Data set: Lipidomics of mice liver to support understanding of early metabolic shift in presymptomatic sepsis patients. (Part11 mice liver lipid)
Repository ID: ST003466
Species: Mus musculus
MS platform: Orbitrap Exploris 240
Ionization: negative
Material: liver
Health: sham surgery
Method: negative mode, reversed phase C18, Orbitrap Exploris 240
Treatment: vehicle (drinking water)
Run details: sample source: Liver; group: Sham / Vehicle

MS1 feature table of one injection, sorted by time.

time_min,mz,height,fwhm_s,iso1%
9.79,988.570,9.7e4,7,-
9.79,895.155,7.2e4,16,-
9.79,808.102,7.0e4,10,-
9.80,494.245,3.6e5,62,-
9.80,1115.511,1.4e5,14,-
9.80,1057.475,9.2e4,18,-
9.80,894.156,7.1e4,24,-
9.80,884.542,7.1e4,10,-
9.81,300.013,7.1e4,17,-
9.82,963.119,1.3e5,7,-
9.82,318.023,8.2e4,12,-
9.83,1071.167,1.1e5,8,70
9.83,775.549,7.7e4,11,70
9.84,948.594,1.6e5,10,53
9.84,502.138,1.5e5,18,-
9.84,1037.119,9.3e4,8,84
9.85,254.957,1.6e5,36,-
9.85,964.119,1.2e5,7,87
9.85,977.153,6.9e4,7,85
9.87,274.960,7.4e4,18,-
9.89,492.109,9.9e4,14,-
9.90,502.859,1.1e5,14,-
9.90,434.872,1.0e5,15,-
9.92,288.936,2.5e5,18,-
9.92,255.822,1.3e5,11,-
9.92,570.846,1.1e5,13,-
9.92,321.904,8.1e4,13,-
9.93,219.845,4.6e5,13,-
9.93,221.842,3.0e5,14,-
9.93,205.840,2.5e5,11,-
9.93,215.868,2.4e5,20,-
9.93,207.837,2.4e5,11,-
9.93,231.918,8.6e4,14,-
9.93,209.834,7.2e4,13,-
9.94,261.892,1.4e5,16,-
9.94,229.920,1.3e5,16,-
9.94,257.819,1.3e5,11,-
9.95,372.901,1.9e5,15,-
9.95,508.876,1.2e5,11,-
9.95,294.885,1.1e5,12,-
9.96,242.943,3.8e5,14,-
9.96,310.931,1.7e5,13,-
9.96,378.918,1.4e5,14,-
9.96,248.900,1.1e5,14,-
9.96,494.106,9.3e4,14,-
9.96,576.863,7.5e4,13,-
9.96,226.966,6.9e4,15,-
9.97,440.889,2.2e5,13,-
10.00,313.054,9.3e4,35,-
10.01,565.281,1.1e5,35,-
10.02,252.997,2.9e5,37,-
10.02,228.960,2.5e5,40,-
10.02,347.020,8.4e4,20,-
10.02,300.013,8.1e4,17,-
10.02,896.496,7.6e4,11,46
10.04,1074.527,9.7e4,15,-
10.05,1097.528,2.0e5,16,-
10.05,952.520,1.4e5,14,-
10.05,743.139,1.3e5,8,-
10.05,972.521,1.1e5,18,81
10.05,1180.484,7.7e4,17,82
10.05,985.206,7.4e4,9,-
10.06,207.976,3.4e5,19,-
10.06,944.570,2.8e5,13,-
10.06,1158.494,2.3e5,17,-
10.06,1091.510,1.8e5,16,-
10.06,834.526,1.2e5,8,51
10.06,976.523,1.1e5,14,-
10.06,745.139,8.0e4,7,49
10.06,979.526,7.6e4,14,-
10.07,967.569,4.5e5,14,35
10.07,555.384,3.0e5,10,37
10.07,992.567,1.9e5,14,53
10.07,1226.482,1.2e5,18,-
10.07,1019.512,1.2e5,16,80
10.07,967.510,1.1e5,15,-
10.08,956.536,1.7e5,17,-
10.08,884.558,1.2e5,12,-
10.08,862.596,1.1e5,11,62
10.08,1046.517,1.1e5,14,41
10.08,983.207,1.0e5,10,73
10.09,249.978,4.6e5,7,-
10.09,1090.507,3.2e5,14,-
10.09,950.525,3.1e5,13,49
10.09,235.926,2.8e5,6,-
10.09,239.949,2.7e5,7,-
10.09,1035.563,2.5e5,13,-
10.09,225.897,2.2e5,6,-
10.09,231.932,2.1e5,16,-
10.09,217.866,1.9e5,7,-
10.09,964.570,1.8e5,14,-
10.09,978.524,1.6e5,12,-
10.09,897.152,1.5e5,10,41
10.09,1089.506,1.3e5,14,-
10.09,239.903,1.1e5,12,-
10.09,203.074,1.0e5,12,-
10.09,205.988,9.4e4,8,-
10.09,281.950,7.9e4,5,-
10.09,241.946,7.7e4,7,-
10.09,1216.456,6.8e4,14,-
10.11,945.573,2.1e5,13,-
10.11,1044.509,1.6e5,15,-
10.11,512.166,1.3e5,10,-
10.11,1013.561,1.1e5,12,-
10.11,595.101,1.0e5,8,59
10.11,744.140,9.3e4,9,-
10.11,980.521,9.0e4,12,67
10.11,975.524,7.8e4,14,-
10.11,1011.201,7.6e4,7,-
10.11,248.981,7.2e4,7,-
10.12,876.146,4.3e5,9,84
10.12,803.105,2.5e5,9,80
10.12,201.071,8.8e4,11,-
10.12,1017.523,8.6e4,12,-
10.12,902.519,8.5e4,13,58
10.12,608.526,8.3e4,9,42
10.12,1102.476,7.3e4,19,-
10.13,875.145,4.6e5,9,-
10.13,1021.517,2.2e5,8,45
10.13,1034.554,2.2e5,16,-
10.13,203.087,2.0e5,14,-
10.13,1036.569,1.4e5,11,-
10.13,965.573,1.2e5,12,-
10.13,831.490,1.2e5,12,-
10.13,891.551,9.7e4,13,-
10.13,1012.201,8.7e4,7,-
10.13,522.195,7.3e4,14,-
10.13,1157.491,6.9e4,12,-
10.14,830.695,2.9e5,12,-
10.14,830.674,2.4e5,10,-
10.14,1012.559,1.5e5,14,-
10.14,977.535,1.4e5,13,-
10.14,1060.554,1.2e5,15,-
10.14,770.569,1.1e5,7,-
10.14,830.724,1.1e5,12,-
10.14,946.575,1.1e5,14,-
10.14,843.568,7.5e4,7,-
10.15,847.580,4.3e5,13,45
10.15,888.550,4.2e5,14,58
10.15,914.552,3.7e5,14,75
10.15,1096.524,3.6e5,16,-
10.15,1086.498,1.1e5,18,-
10.15,1050.525,1.1e5,16,59
10.15,958.537,1.1e5,7,43
10.15,1092.513,8.8e4,17,-
10.15,1079.187,8.2e4,10,84
10.15,1227.487,7.6e4,16,-
10.16,982.539,2.0e5,16,79
10.16,1164.513,1.3e5,18,-
10.16,1045.518,1.3e5,16,-
10.16,1007.163,1.1e5,10,-
10.16,1122.526,7.9e4,13,-
10.16,1098.531,7.9e4,16,-
10.16,258.952,7.4e4,26,-
10.17,1018.511,2.0e5,16,-
10.17,966.505,1.4e5,15,-
10.17,208.977,1.4e5,18,-
10.17,1159.500,1.2e5,16,61
10.17,1112.498,1.2e5,14,63
10.17,957.541,9.0e4,15,-
10.17,1075.531,8.2e4,11,-
10.17,1024.525,7.1e4,16,-
10.17,1102.542,7.0e4,17,56
10.18,1034.489,1.1e5,18,-
10.18,222.985,7.2e4,32,-
10.19,1087.500,9.7e4,15,60
10.19,1009.162,8.8e4,13,-
10.19,1008.165,7.7e4,10,-
10.20,271.007,1.9e5,39,-
10.20,211.949,1.0e5,13,-
10.20,1165.516,7.7e4,18,-
10.20,953.122,7.2e4,19,-
10.22,717.527,2.8e5,12,30
10.23,249.978,4.4e5,3,-
10.23,235.926,3.3e5,3,-
10.23,215.868,3.1e5,10,-
10.23,239.949,3.0e5,3,-
10.23,204.974,2.6e5,35,-
10.23,225.897,2.3e5,3,-
10.23,229.921,1.8e5,10,-
10.23,229.874,1.5e5,38,-
10.23,217.866,1.5e5,10,-
10.23,263.889,1.2e5,11,-
10.23,313.968,9.2e4,9,-
10.23,241.946,8.8e4,3,-
10.23,227.894,7.5e4,7,-
10.24,1028.159,4.0e5,13,60
10.26,261.892,1.5e5,11,-
10.26,924.594,1.2e5,13,57
10.26,248.900,1.0e5,14,-
10.26,274.960,7.9e4,11,-
10.27,440.889,2.1e5,12,-
10.27,294.885,1.1e5,9,-
10.27,1141.153,7.0e4,8,51
10.28,310.931,1.8e5,10,-
10.28,321.904,6.8e4,12,-
10.29,242.943,3.5e5,14,-
10.29,205.840,2.6e5,10,-
10.29,207.837,2.4e5,11,-
10.29,255.822,1.2e5,10,-
